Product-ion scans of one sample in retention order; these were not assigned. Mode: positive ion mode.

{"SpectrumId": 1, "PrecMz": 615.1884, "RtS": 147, "mz": [156.0108,271.0279,301.0739,337.1020,338.1037], "intensity": [0.05,0.11,0.12,1.00,0.16]}

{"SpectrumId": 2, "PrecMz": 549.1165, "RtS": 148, "mz": [156.0088,186.0363,204.0411,205.0398,206.0167,217.0654,233.0908,234.0714,271.0342,273.0362,279.0000,279.0894,280.0946,320.9230,337.1046,338.1024,365.1378,523.9441], "intensity": [0.09,0.11,0.15,0.09,0.09,0.10,0.20,0.09,0.12,0.15,0.10,0.67,0.09,0.09,1.00,0.32,0.11,0.09]}

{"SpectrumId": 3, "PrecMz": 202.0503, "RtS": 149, "mz": [161.0207,178.9385,179.0270,197.0384], "intensity": [0.64,1.00,0.73,0.59]}

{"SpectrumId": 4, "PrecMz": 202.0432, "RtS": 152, "mz": [105.0318,168.0340,202.0428], "intensity": [0.11,0.15,1.00]}

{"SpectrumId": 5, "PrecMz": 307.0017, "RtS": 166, "mz": [129.0294,134.9997,164.0094,187.0982,219.8647,263.0471,267.0186,283.0246,305.1114], "intensity": [0.69,0.22,0.14,0.73,0.69,0.43,0.49,1.00,0.77]}

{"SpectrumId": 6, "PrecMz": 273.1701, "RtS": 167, "mz": [167.1062,187.0730,205.9837,227.0697,229.2161,231.1543,255.0605,257.2481,273.1661], "intensity": [0.16,0.13,0.18,0.10,0.18,0.23,0.10,0.15,1.00]}

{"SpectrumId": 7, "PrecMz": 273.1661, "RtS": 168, "mz": [127.0033,212.9437,228.9474,237.1594,242.9133,249.0771,255.1347,273.1666], "intensity": [0.06,0.05,0.05,0.04,0.04,0.02,0.05,1.00]}

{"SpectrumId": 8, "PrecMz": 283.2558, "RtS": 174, "mz": [92.0503,107.0830,115.0659,125.0963,153.1036,156.0143,171.1436,181.1631,196.1885,247.2141,247.2380,265.1634,265.2500,266.1989,266.2488,266.9683,267.1563,276.9244], "intensity": [0.37,0.42,0.37,0.40,0.50,0.36,0.40,0.26,0.23,0.25,0.42,0.20,1.00,0.36,0.24,0.51,0.30,0.23]}

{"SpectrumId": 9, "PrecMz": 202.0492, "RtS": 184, "mz": [174.0503,183.0283,186.1297,202.0474], "intensity": [0.11,0.14,0.13,1.00]}

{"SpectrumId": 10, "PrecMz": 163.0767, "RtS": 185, "mz": [105.0345,163.0732], "intensity": [0.25,1.00]}

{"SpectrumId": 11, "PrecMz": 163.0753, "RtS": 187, "mz": [105.0343,163.0771], "intensity": [0.38,1.00]}

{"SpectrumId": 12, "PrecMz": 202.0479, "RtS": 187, "mz": [116.0228,165.1706,178.1750,182.0493,202.0481], "intensity": [0.09,0.07,0.03,0.04,1.00]}

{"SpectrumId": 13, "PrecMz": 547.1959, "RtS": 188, "mz": [201.1230,233.0741,234.0918,336.9781,337.1026,337.1653,338.0906,339.1105,340.0911,342.9212,400.1083,431.0473], "intensity": [0.06,0.16,0.09,0.06,1.00,0.04,0.15,0.11,0.07,0.04,0.05,0.06]}

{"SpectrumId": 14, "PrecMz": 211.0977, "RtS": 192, "mz": [93.9343,97.9095,105.0075,105.0328,133.0998,148.8064,149.0225,149.0584,150.0415,150.0614,177.0792,186.9971], "intensity": [0.04,0.04,0.14,0.74,0.09,0.11,0.13,1.00,0.11,0.31,0.12,0.12]}

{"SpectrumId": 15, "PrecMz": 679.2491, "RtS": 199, "mz": [337.1055,338.1036,339.1128,365.0784,365.1326,366.1394], "intensity": [0.55,0.10,0.04,0.07,1.00,0.24]}

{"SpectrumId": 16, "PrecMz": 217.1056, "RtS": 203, "mz": [105.0360,160.9943,193.9254,194.9979,195.0411,204.8841,215.0024,215.0222,217.1057], "intensity": [1.00,0.13,0.07,0.17,0.15,0.12,0.12,0.15,0.98]}

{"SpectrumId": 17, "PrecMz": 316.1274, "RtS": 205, "mz": [105.0346,149.0588,150.0652], "intensity": [0.12,1.00,0.13]}

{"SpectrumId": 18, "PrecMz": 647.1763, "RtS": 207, "mz": [333.0010,333.0606,334.0645,337.1025,338.1047], "intensity": [0.05,0.42,0.13,1.00,0.12]}

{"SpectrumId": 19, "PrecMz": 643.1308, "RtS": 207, "mz": [149.0601,150.0529,332.9468,332.9827,333.0584,334.0135,334.0555,337.0273,337.1023,338.0874,340.1216,365.1302,377.0058,433.1812], "intensity": [0.06,0.06,0.05,0.08,1.00,0.06,0.12,0.10,0.77,0.06,0.05,0.04,0.06,0.05]}

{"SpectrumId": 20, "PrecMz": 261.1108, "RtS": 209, "mz": [170.0355,212.0839,219.0863,222.8859,225.9950,227.1058,237.9475,245.0727], "intensity": [0.57,0.77,0.46,0.64,1.00,0.96,0.61,0.79]}

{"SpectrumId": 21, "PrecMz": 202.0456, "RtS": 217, "mz": [143.0871,165.0801,202.0426], "intensity": [0.14,0.09,1.00]}

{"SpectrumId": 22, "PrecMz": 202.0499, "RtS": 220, "mz": [81.0604,87.0373,174.0970,183.1396,191.0660,202.0511], "intensity": [0.11,0.16,0.10,0.05,0.07,1.00]}

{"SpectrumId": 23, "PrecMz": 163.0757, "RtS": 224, "mz": [105.0151,105.0366], "intensity": [0.43,1.00]}

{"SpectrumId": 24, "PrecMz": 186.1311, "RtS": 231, "mz": [107.0435,145.1064,160.9931,163.0701,163.1142,165.0369,181.1299,186.1298], "intensity": [0.08,0.14,0.07,0.09,1.00,0.07,0.40,0.79]}

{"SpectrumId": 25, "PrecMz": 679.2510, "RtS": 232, "mz": [337.1024,338.1096,365.0555,365.1315,366.1328,367.1454], "intensity": [0.47,0.11,0.05,1.00,0.15,0.05]}

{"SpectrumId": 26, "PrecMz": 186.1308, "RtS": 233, "mz": [89.0551,99.0673,127.0852,161.9710,163.1164,164.1069,165.1116,167.1095,181.1007,181.1339], "intensity": [0.07,0.19,0.17,0.16,1.00,0.15,0.20,0.17,0.21,0.30]}

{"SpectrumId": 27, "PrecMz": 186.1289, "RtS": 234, "mz": [75.0304,93.0460,125.0930,128.0606,145.1096,155.9677,163.0627,163.1095,164.1079,165.1157,181.0781,181.1268,183.1253], "intensity": [0.15,0.04,0.18,0.20,0.32,0.19,0.19,1.00,0.18,0.12,0.16,0.41,0.13]}

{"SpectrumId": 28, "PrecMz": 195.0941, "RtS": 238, "mz": [80.9468,97.9946,105.0245,171.0191,177.0955,180.0946], "intensity": [0.59,0.88,0.59,0.28,0.88,1.00]}

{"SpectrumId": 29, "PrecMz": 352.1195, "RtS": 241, "mz": [133.0901,149.0405,233.0606,233.0847,269.0467,292.9211,310.1741,315.0323,316.0190,323.0118,333.3076,334.0991,336.1053,350.1856], "intensity": [0.55,0.16,0.46,0.44,0.36,0.49,0.57,0.31,0.34,0.39,0.39,1.00,0.37,0.27]}

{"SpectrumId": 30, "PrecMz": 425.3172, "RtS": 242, "mz": [99.0815,115.0798,117.0885,118.0757,175.1264,176.1167,182.0058,215.0087,233.1697,311.0839,331.2189,333.0132,365.1466,366.1475,385.2477,405.3617,407.2429,425.3113], "intensity": [0.30,0.24,1.00,0.13,0.61,0.16,0.21,0.17,0.27,0.14,0.16,0.17,0.22,0.14,0.18,0.15,0.13,0.49]}

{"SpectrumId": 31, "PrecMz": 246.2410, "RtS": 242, "mz": [149.0919,195.1065,208.1777,227.0910,228.1767,230.9630], "intensity": [0.73,0.66,0.78,0.90,1.00,0.88]}

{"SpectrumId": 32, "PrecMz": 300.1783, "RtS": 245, "mz": [85.9320,167.1444,198.0263,221.1924,233.0726,239.2373,242.9676,257.2464,298.2494], "intensity": [0.19,0.43,0.18,0.45,0.39,1.00,0.12,0.46,0.47]}

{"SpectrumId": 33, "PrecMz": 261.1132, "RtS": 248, "mz": [163.0714,207.0042,207.1352,251.1563], "intensity": [0.95,0.85,1.00,0.44]}

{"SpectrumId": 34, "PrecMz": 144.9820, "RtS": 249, "mz": [121.9630,122.9653,123.9789,133.9704,144.9785], "intensity": [0.40,0.22,0.08,0.10,1.00]}

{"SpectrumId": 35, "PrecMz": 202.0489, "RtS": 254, "mz": [201.0563,201.0776,201.1165,202.0279,202.0491,202.1728,202.2085], "intensity": [0.23,0.15,0.10,0.35,1.00,0.10,0.13]}

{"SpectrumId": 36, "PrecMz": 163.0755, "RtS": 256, "mz": [105.0342,163.0761], "intensity": [0.32,1.00]}

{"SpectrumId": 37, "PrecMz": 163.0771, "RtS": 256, "mz": [105.0097,105.0272,163.0738], "intensity": [0.10,0.13,1.00]}

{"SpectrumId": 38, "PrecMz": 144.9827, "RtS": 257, "mz": [121.9685], "intensity": [1.00]}

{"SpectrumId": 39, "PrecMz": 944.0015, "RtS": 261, "mz": [135.0641,261.1454,333.2556,337.1163,389.0009,401.0948,569.1837,586.8875,618.7535,665.6456,666.1075,692.5101,784.4559,828.0081,943.9901], "intensity": [0.07,0.06,0.04,0.07,0.04,0.10,0.03,0.04,0.02,0.02,0.03,0.02,0.03,0.03,1.00]}

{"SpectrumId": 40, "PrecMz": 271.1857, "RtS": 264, "mz": [107.9396,133.0980,156.0148,210.1135,247.2231,249.0500,253.0388,253.1207,271.1855], "intensity": [0.03,0.09,0.09,0.07,0.04,0.04,0.10,0.09,1.00]}

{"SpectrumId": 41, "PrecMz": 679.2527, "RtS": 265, "mz": [337.1036,338.1029,365.1328,366.0819,366.1417,367.1329], "intensity": [0.53,0.11,1.00,0.05,0.14,0.06]}

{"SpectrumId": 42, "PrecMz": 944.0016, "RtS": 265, "mz": [261.1148,320.0757,357.0336,378.9930,395.0101,442.4998,515.0198,523.2787,566.9447,572.0422,604.8069,626.9059,627.1547,645.0039,702.0269,788.7831,909.8789,909.9382], "intensity": [0.91,0.45,0.97,0.71,0.76,0.84,0.31,0.57,0.83,0.83,0.48,0.59,0.67,1.00,0.34,0.40,0.52,0.59]}

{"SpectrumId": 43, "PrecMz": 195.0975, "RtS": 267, "mz": [171.0124,172.0215,195.0974], "intensity": [0.21,0.24,1.00]}

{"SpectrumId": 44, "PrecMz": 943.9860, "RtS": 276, "mz": [223.0936,322.0922,323.1185,337.0547,337.0936,340.0785,365.0360,511.8881,609.0821,626.8451,703.0540,783.8505,901.9678,908.3048,931.6916,936.7341,943.9885], "intensity": [0.05,0.05,0.14,0.08,0.05,0.05,0.10,0.06,0.03,0.05,0.05,0.03,0.06,0.11,0.02,0.02,1.00]}

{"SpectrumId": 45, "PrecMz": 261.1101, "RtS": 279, "mz": [129.0526,243.7375,259.2539,261.1134], "intensity": [0.13,0.04,0.16,1.00]}

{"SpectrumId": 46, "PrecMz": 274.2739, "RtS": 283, "mz": [92.9551,99.9838,161.0613,189.0641,198.0552,199.0907,233.0700,256.2299,256.2680,257.2004], "intensity": [0.07,0.24,0.26,0.21,0.16,0.21,0.18,0.14,1.00,0.31]}

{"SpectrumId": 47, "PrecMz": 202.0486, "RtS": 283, "mz": [132.8951,143.0100], "intensity": [1.00,0.89]}

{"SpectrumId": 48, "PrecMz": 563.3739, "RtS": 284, "mz": [233.0673,337.0750,337.0998,357.8723,365.1280,366.1344,429.2834,481.1566,494.8307,506.3533,525.1925,534.1285,537.6824,560.5886,563.3762], "intensity": [0.03,0.05,0.09,0.02,0.05,0.02,0.02,0.02,0.02,0.02,0.05,0.03,0.01,0.03,1.00]}

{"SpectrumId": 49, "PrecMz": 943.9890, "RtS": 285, "mz": [258.8138,335.1229,337.1184,339.1077,366.1334,455.1597,596.7395,602.9666,627.2484,628.9906,677.9755,699.0054,715.9101,767.2083,812.8705,908.9620,923.0594,944.0005], "intensity": [0.06,0.07,0.08,0.04,0.09,0.15,0.10,0.06,0.07,0.11,0.05,0.10,0.08,0.05,0.04,0.06,0.07,1.00]}

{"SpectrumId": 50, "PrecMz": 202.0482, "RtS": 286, "mz": [135.0270,151.0750,156.0162,185.8922,202.0476], "intensity": [0.09,0.13,0.04,0.11,1.00]}

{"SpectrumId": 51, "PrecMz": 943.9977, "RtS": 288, "mz": [109.0952,259.0966,276.9513,302.9649,332.8086,337.0736,338.7852,404.4908,500.8226,501.9749,575.9014,588.9809,664.3193,756.2113,772.3759,895.7362,921.2023,943.9911], "intensity": [0.04,0.12,0.14,0.07,0.04,0.09,0.14,0.10,0.10,0.16,0.10,0.06,0.08,0.05,0.12,0.08,0.12,1.00]}

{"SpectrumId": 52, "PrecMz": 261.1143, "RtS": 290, "mz": [121.8397,124.0583,249.0050], "intensity": [0.43,0.41,1.00]}

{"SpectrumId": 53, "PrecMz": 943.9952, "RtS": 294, "mz": [198.1340,262.8847,293.0064,337.0768,337.0933,359.2672,372.8514,544.7892,551.2158,563.0704,587.0350,605.8546,621.2578,632.2529,730.8510,832.9783,904.8713,940.5706], "intensity": [0.64,0.84,0.62,0.70,0.77,0.97,0.62,0.45,0.61,0.80,0.48,0.62,0.53,0.78,0.44,1.00,0.55,0.48]}

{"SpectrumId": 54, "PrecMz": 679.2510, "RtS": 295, "mz": [337.1067,338.1077,365.0731,365.1364,366.1345], "intensity": [0.54,0.13,0.07,1.00,0.19]}

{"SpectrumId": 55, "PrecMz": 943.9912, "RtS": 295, "mz": [258.8270,297.0393,337.1078,346.8909,365.1223,396.9877,411.0367,414.1863,491.0952,527.6384,536.8737,549.0552,558.1215,574.8590,631.0092,646.6301,792.1981,852.9156], "intensity": [0.38,0.27,1.00,0.23,0.30,0.22,0.34,0.13,0.18,0.13,0.21,0.29,0.17,0.13,0.38,0.15,0.46,0.14]}

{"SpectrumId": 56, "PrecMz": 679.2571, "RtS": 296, "mz": [337.1018,338.1144,339.1111,365.1362,366.0987,366.1378], "intensity": [0.52,0.08,0.05,1.00,0.07,0.25]}

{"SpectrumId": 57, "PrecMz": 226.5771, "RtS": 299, "mz": [107.0080,113.9632,139.0724,168.1198,179.0559,184.1126,186.1336,207.1200,209.1167,209.1558,212.0865,225.0294], "intensity": [0.19,0.99,0.96,0.27,0.20,1.00,0.19,0.42,0.32,0.49,0.76,0.53]}

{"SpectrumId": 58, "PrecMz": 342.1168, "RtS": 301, "mz": [105.0317,163.0295,163.0735,164.0752,178.9922,184.1113,213.0084,248.0432,268.0779,268.1014,268.2612,273.1932,280.0499,286.0992,340.0426,340.1275,342.1124], "intensity": [0.14,0.07,1.00,0.11,0.04,0.05,0.04,0.04,0.07,0.10,0.05,0.04,0.05,0.09,0.05,0.07,0.07]}

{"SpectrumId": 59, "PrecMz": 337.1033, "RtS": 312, "mz": [336.1195,337.1016], "intensity": [0.21,1.00]}

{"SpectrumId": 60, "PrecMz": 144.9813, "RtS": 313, "mz": [103.9589,121.9632,127.0911,144.9790], "intensity": [0.17,0.53,0.12,1.00]}

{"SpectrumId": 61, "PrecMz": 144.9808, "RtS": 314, "mz": [102.0918,103.0026,121.9638,122.0255,144.9836], "intensity": [0.17,0.07,0.81,0.13,1.00]}

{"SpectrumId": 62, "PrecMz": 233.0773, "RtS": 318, "mz": [163.0787,196.9926,209.0591,209.0791,229.9877,233.0771], "intensity": [0.07,0.07,0.02,0.02,0.05,1.00]}

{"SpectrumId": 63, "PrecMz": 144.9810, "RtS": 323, "mz": [121.9672,122.1354,123.9655,133.9570,144.9842], "intensity": [0.25,0.03,0.14,0.14,1.00]}

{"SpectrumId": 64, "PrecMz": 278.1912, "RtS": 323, "mz": [155.8339,176.1128,191.0810,209.1465,218.1085,227.8591,261.1126,262.2112,278.1950], "intensity": [0.04,0.11,0.11,0.07,0.09,0.03,0.09,0.07,1.00]}

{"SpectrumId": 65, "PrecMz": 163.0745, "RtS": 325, "mz": [105.0318,107.0590], "intensity": [0.92,1.00]}

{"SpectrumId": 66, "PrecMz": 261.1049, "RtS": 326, "mz": [139.0959,259.1573,261.1064], "intensity": [0.06,0.17,1.00]}

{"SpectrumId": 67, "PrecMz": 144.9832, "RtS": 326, "mz": [103.9540,108.8617,121.9658], "intensity": [0.13,0.06,1.00]}

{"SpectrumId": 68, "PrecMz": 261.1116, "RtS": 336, "mz": [207.1434,261.1138], "intensity": [0.19,1.00]}

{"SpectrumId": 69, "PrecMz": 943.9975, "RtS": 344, "mz": [281.0469,284.7863,318.7562,361.0284,425.4597,435.1868,438.0934,503.0271,506.6968,550.9473,575.2721,577.8857,627.0673,629.1823,713.0191,864.8782,910.5216,943.9933], "intensity": [0.09,0.08,0.07,0.09,0.07,0.08,0.07,0.06,0.06,0.06,0.06,0.07,0.07,0.07,0.06,0.06,0.07,1.00]}

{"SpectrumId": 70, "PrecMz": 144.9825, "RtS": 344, "mz": [104.9600,121.9675,144.9800], "intensity": [0.07,0.58,1.00]}

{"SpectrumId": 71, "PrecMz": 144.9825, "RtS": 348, "mz": [121.9664,122.0276,122.9701,123.9616,131.9594,144.9800], "intensity": [0.80,0.12,0.14,0.12,0.08,1.00]}

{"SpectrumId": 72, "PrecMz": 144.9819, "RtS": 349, "mz": [104.0117,121.9683,122.9685,131.9245,144.9859], "intensity": [0.19,0.74,0.09,0.17,1.00]}

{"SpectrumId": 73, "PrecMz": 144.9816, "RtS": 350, "mz": [103.9567,121.9669,122.9721,123.9693,131.9649,144.9792], "intensity": [0.11,0.70,0.24,0.10,0.10,1.00]}

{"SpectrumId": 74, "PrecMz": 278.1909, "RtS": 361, "mz": [106.0758,151.8658,210.8095,231.1689,233.1071,233.1752,278.1873], "intensity": [0.15,0.05,0.05,0.12,0.12,0.14,1.00]}

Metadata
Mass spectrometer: maXis
Sample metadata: run type: pooled QC; method: reverse phase C18, positive ESI, maXis II
Data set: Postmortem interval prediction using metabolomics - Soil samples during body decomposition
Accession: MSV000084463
